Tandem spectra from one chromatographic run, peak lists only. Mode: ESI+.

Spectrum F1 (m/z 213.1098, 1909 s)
# MAJOR (25-100%)
213.110
# MODERATE (5-25%)
183.917, 180.012, 93.042, 58.902

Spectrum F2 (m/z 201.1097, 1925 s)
# MAJOR (25-100%)
201.110
# MODERATE (5-25%)
123.117
# MINOR (0-5%)
167.881, 151.009, 90.932, 82.909, 81.109, 81.070

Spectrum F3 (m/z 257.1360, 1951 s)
# MAJOR (25-100%)
257.136
# MODERATE (5-25%)
219.185, 116.848
# MINOR (0-5%)
77.981

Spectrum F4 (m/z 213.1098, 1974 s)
# MAJOR (25-100%)
213.110
# MODERATE (5-25%)
82.876, 51.074

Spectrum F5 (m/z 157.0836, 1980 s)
# MAJOR (25-100%)
157.084
# MODERATE (5-25%)
121.101, 111.117, 111.080, 97.101, 97.065, 93.070, 81.070, 79.013, 69.070

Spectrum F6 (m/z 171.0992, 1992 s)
# MAJOR (25-100%)
171.099
# MODERATE (5-25%)
153.091, 135.117, 83.086, 69.070
# MINOR (0-5%)
134.071, 125.096, 111.081, 77.976

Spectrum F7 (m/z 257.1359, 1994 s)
# MAJOR (25-100%)
257.136, 215.082
# MODERATE (5-25%)
151.880, 104.949

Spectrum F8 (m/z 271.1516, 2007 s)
# MAJOR (25-100%)
271.152
# MODERATE (5-25%)
247.978, 114.114

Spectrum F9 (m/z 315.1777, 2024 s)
# MAJOR (25-100%)
315.178
# MINOR (0-5%)
87.097, 76.954, 73.041

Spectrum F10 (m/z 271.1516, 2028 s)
# MAJOR (25-100%)
271.152
# MODERATE (5-25%)
234.133, 90.864

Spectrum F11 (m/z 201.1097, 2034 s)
# MAJOR (25-100%)
201.110
# MODERATE (5-25%)
151.112, 123.117, 104.947, 95.085, 81.070

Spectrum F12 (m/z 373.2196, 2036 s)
# MAJOR (25-100%)
373.220
# MODERATE (5-25%)
190.938
# MINOR (0-5%)
274.888, 273.919

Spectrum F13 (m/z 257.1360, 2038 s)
# MAJOR (25-100%)
257.136
# MODERATE (5-25%)
219.192
# MINOR (0-5%)
143.124

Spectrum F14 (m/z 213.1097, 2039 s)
# MAJOR (25-100%)
213.110
# MODERATE (5-25%)
126.836, 102.070, 80.060, 75.948

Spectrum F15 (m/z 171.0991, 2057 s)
# MAJOR (25-100%)
171.099
# MODERATE (5-25%)
154.086, 153.091, 125.096, 107.086, 89.071, 69.070
# MINOR (0-5%)
153.128, 135.117, 135.080, 127.851, 127.829, 111.080, 95.085, 83.085, 72.044

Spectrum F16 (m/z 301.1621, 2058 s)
# MAJOR (25-100%)
301.162
# MODERATE (5-25%)
220.107, 53.906

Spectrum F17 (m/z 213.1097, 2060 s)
# MAJOR (25-100%)
213.110
# MODERATE (5-25%)
111.137, 70.096
# MINOR (0-5%)
71.071

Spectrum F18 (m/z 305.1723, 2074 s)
# MAJOR (25-100%)
305.172
# MODERATE (5-25%)
222.031, 218.773

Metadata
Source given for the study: environmental samples
Material: algae extract 5% in marine DOM
Extract: PPL solid-phase extraction
Method: laboratory 24
Project: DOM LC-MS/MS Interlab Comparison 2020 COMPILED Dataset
